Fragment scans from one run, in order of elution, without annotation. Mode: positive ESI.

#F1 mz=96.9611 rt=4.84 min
54.0343 (6), 55.9347 (100), 56.0498 (7), 91.9925 (5)

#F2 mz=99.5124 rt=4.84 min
56.0498 (91), 56.9651 (28), 57.0450 (100), 57.9353 (40), 58.0293 (29), 72.0447 (31), 82.0658 (26)

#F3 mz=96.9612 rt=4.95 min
55.0544 (6), 55.9347 (100)

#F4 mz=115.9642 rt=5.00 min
56.9651 (4), 57.9350 (17), 70.0653 (100), 71.0497 (4), 74.9378 (25), 92.9482 (13)

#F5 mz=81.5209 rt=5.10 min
51.0212 (4), 56.9651 (100), 79.0546 (9)

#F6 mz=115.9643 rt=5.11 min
57.9351 (20), 70.0654 (100), 74.9380 (30), 92.9481 (6)

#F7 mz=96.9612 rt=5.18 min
55.9347 (100), 56.0499 (11)

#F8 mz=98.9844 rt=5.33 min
54.0341 (8), 56.0499 (24), 57.0451 (24), 58.0290 (12), 72.0449 (14), 72.9375 (13), 98.9845 (100)

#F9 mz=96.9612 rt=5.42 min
55.9348 (100), 56.0500 (7)

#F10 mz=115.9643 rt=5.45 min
57.9352 (11), 59.0575 (3), 68.0496 (4), 70.0654 (100), 74.9381 (17), 88.0759 (4), 92.9485 (10)

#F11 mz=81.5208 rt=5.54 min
53.0389 (9), 56.9651 (100), 75.0108 (4), 79.0545 (9)

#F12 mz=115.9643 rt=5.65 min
57.9352 (12), 70.0654 (100), 74.9379 (23), 74.9421 (3), 81.0749 (3), 92.9485 (8)

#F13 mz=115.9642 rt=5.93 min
51.0603 (3), 57.9352 (12), 60.9185 (4), 70.0654 (100), 72.9372 (3), 74.9379 (19), 92.9483 (6)

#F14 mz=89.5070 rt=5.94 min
55.9346 (41), 57.0269 (3), 60.0064 (3), 71.9407 (4), 72.9374 (100), 87.0043 (12)

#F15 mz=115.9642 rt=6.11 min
57.9352 (13), 66.9791 (4), 70.0654 (100), 74.9379 (16), 92.9481 (6)

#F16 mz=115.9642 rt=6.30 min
57.9352 (14), 70.0653 (100), 74.9378 (18), 92.9481 (5)

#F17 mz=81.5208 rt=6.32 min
56.7287 (3), 56.9650 (100), 58.5049 (4), 67.5101 (15), 76.5155 (5), 78.6552 (3), 79.0546 (6)

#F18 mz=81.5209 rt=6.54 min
54.0342 (4), 56.9651 (100), 70.9809 (3), 79.0546 (4)

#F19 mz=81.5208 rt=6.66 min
54.0343 (3), 56.9650 (100), 79.0547 (5)

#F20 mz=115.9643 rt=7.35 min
56.0496 (4), 57.9351 (12), 58.0057 (4), 63.9754 (4), 70.0654 (100), 74.9379 (17), 92.9484 (5)

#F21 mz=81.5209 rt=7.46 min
56.9651 (100), 58.5049 (5), 60.4591 (3), 66.2550 (3), 67.5102 (12), 72.9444 (3), 75.3991 (3), 76.5156 (11), 77.4323 (3)

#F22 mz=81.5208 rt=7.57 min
50.0819 (2), 53.0387 (3), 56.9650 (100), 58.5049 (8), 67.5101 (15), 76.5154 (8), 79.3069 (3)

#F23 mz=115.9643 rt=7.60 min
56.0498 (5), 57.9352 (18), 70.0654 (100), 74.9379 (19), 92.9480 (7), 98.0603 (5)

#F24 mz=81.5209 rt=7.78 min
50.4350 (3), 53.0389 (4), 56.9651 (100), 59.8255 (3), 69.6150 (3), 76.5155 (10)

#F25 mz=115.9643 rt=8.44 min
57.9351 (10), 70.0654 (100), 74.9379 (14), 86.8862 (4), 92.9483 (8)

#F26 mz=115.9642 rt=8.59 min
56.0499 (4), 57.9351 (14), 70.0654 (100), 74.9378 (17), 92.9489 (6)

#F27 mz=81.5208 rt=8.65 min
56.9650 (100), 58.5048 (6), 66.9707 (2), 67.5101 (15), 74.5177 (2), 76.5153 (11)

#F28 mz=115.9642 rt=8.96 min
57.9352 (15), 70.0654 (100), 74.9378 (19), 92.9483 (6), 109.9621 (4)

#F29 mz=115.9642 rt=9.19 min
57.9352 (12), 70.0654 (100), 74.9378 (20), 78.9352 (3), 92.9482 (6), 97.1339 (4), 98.9036 (5)

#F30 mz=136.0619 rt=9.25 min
53.9395 (14), 65.0390 (9), 67.0294 (13), 91.0544 (21), 92.0248 (14), 94.0402 (7), 119.0356 (28), 136.0620 (100)

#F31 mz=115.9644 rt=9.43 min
57.9351 (13), 70.0654 (100), 74.9376 (19), 92.9485 (6)

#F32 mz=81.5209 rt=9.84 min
51.1422 (2), 53.0389 (3), 56.9651 (100), 58.5049 (5), 59.5055 (2), 67.5102 (15), 76.5155 (6)

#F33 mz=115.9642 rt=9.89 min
57.9351 (13), 70.0654 (100), 74.9378 (15), 91.9833 (5), 92.9486 (5)

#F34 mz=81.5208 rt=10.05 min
53.0391 (3), 56.9650 (100), 79.0542 (4)

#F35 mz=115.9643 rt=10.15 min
56.0499 (6), 57.9351 (16), 70.0655 (100), 74.9379 (19)

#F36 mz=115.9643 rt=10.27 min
57.9353 (14), 70.0655 (100), 73.9819 (4), 74.9380 (19), 85.0970 (3)

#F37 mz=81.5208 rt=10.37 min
54.0342 (3), 56.9651 (100), 79.0546 (4)

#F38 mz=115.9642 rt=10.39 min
56.0497 (4), 57.9352 (9), 70.0654 (100), 74.9378 (21), 92.9482 (7)

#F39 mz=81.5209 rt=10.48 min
56.9651 (100), 63.0484 (3), 79.0547 (4)

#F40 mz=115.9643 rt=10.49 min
56.0498 (5), 57.9352 (16), 70.0654 (100), 71.0499 (4), 74.9379 (18), 78.9553 (4), 92.9484 (7)

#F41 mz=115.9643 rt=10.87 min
57.9351 (17), 70.0654 (100), 74.9379 (18), 80.0850 (4), 92.9483 (8)

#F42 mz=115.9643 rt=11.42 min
57.9351 (10), 70.0654 (100), 74.9380 (11), 107.1072 (4)

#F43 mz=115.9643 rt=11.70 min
57.9352 (15), 70.0654 (100), 71.0556 (3), 74.9377 (19), 92.9486 (8)

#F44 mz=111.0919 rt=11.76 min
55.0420 (3), 56.0499 (4), 56.9650 (14), 57.9351 (100), 67.0545 (3), 68.0498 (3), 70.0655 (9), 74.9378 (12), 84.9459 (5), 88.0046 (93), 92.9485 (5), 95.0125 (8), 97.0099 (36), 97.9539 (6), 98.9615 (24), 102.9566 (6), 111.0920 (22)

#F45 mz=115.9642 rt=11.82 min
56.0497 (4), 57.9352 (17), 70.0654 (100), 74.9378 (25), 84.1029 (4), 91.0315 (4), 92.9486 (11)

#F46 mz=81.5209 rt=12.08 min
56.2460 (4), 56.9651 (100), 58.5050 (5), 64.4614 (4), 67.5102 (16), 76.5151 (6), 79.0544 (5)

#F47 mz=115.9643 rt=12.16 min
57.9352 (20), 70.0654 (100), 74.9378 (25), 92.9485 (9), 109.0557 (4), 113.1230 (5)

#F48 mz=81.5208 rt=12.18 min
50.8460 (4), 54.0338 (7), 56.7525 (4), 56.9650 (100), 58.3956 (4), 61.3586 (4), 73.4961 (5)

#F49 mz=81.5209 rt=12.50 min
54.0342 (8), 56.9651 (100), 79.0546 (10)

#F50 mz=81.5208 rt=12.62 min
50.0593 (6), 54.0341 (15), 56.9651 (100), 79.0179 (6)

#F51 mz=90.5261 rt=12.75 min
56.9652 (17), 57.9351 (100), 72.0811 (46), 74.9379 (8), 88.0046 (22)

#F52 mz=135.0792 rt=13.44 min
52.0184 (3), 52.9404 (3), 66.0341 (4), 67.0293 (5), 67.0420 (4), 68.0371 (49), 79.0546 (3), 91.0547 (4), 93.0449 (100), 93.0703 (2), 94.0528 (13), 95.0494 (3), 107.0607 (2), 135.0790 (6)

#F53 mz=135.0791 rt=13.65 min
52.9404 (2), 53.0263 (3), 66.0341 (2), 67.0291 (3), 67.0420 (4), 68.0372 (27), 79.0544 (5), 91.0544 (4), 93.0449 (100), 93.0701 (4), 94.0527 (60), 95.0496 (4), 95.0608 (2), 135.0793 (37)

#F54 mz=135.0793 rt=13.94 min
53.0262 (2), 66.0341 (5), 67.0292 (3), 67.0418 (4), 68.0371 (47), 79.0546 (4), 80.0498 (3), 91.0547 (3), 93.0449 (100), 93.0702 (2), 94.0528 (24), 95.0495 (2), 107.0607 (2), 135.0790 (13)

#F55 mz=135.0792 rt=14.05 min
66.0341 (3), 67.0291 (2), 67.0421 (5), 68.0372 (44), 93.0449 (100), 93.0705 (2), 94.0527 (29), 95.0494 (3), 107.0604 (2), 135.0794 (13)

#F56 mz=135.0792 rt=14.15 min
53.0262 (2), 54.0343 (3), 66.0342 (3), 67.0293 (4), 67.0419 (3), 68.0372 (46), 79.0545 (3), 91.0544 (3), 93.0450 (100), 94.0528 (27), 95.0495 (4), 135.0795 (18)

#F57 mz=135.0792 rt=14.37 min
52.0185 (3), 66.0341 (3), 67.0293 (3), 67.0418 (3), 68.0372 (37), 93.0450 (100), 94.0527 (39), 95.0494 (2), 135.0791 (29)

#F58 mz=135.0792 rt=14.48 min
52.0185 (3), 52.9405 (3), 66.0341 (3), 67.0294 (3), 67.0420 (4), 68.0372 (47), 79.0548 (4), 81.0447 (3), 91.0545 (2), 93.0450 (100), 94.0528 (44), 95.0494 (4), 107.0609 (3), 135.0794 (27)

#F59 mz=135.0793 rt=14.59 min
53.0263 (2), 66.0340 (3), 67.0293 (4), 67.0417 (3), 68.0372 (38), 80.0496 (2), 93.0450 (100), 94.0528 (36), 95.0495 (2), 107.0604 (3), 108.0683 (3), 135.0793 (23)

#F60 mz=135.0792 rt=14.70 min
52.9405 (3), 67.0293 (4), 67.0419 (4), 67.0547 (3), 68.0372 (40), 76.0758 (2), 80.0499 (3), 81.0452 (3), 91.0543 (3), 93.0449 (100), 94.0528 (57), 95.0496 (5), 95.0605 (3), 107.0610 (2), 120.0549 (2), 135.0792 (40)

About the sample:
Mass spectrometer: Orbitrap Fusion Lumos
Preparation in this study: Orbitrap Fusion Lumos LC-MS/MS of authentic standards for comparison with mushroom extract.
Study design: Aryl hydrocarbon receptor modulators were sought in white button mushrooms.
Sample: material: benzothiazole; run type: standard
Dataset: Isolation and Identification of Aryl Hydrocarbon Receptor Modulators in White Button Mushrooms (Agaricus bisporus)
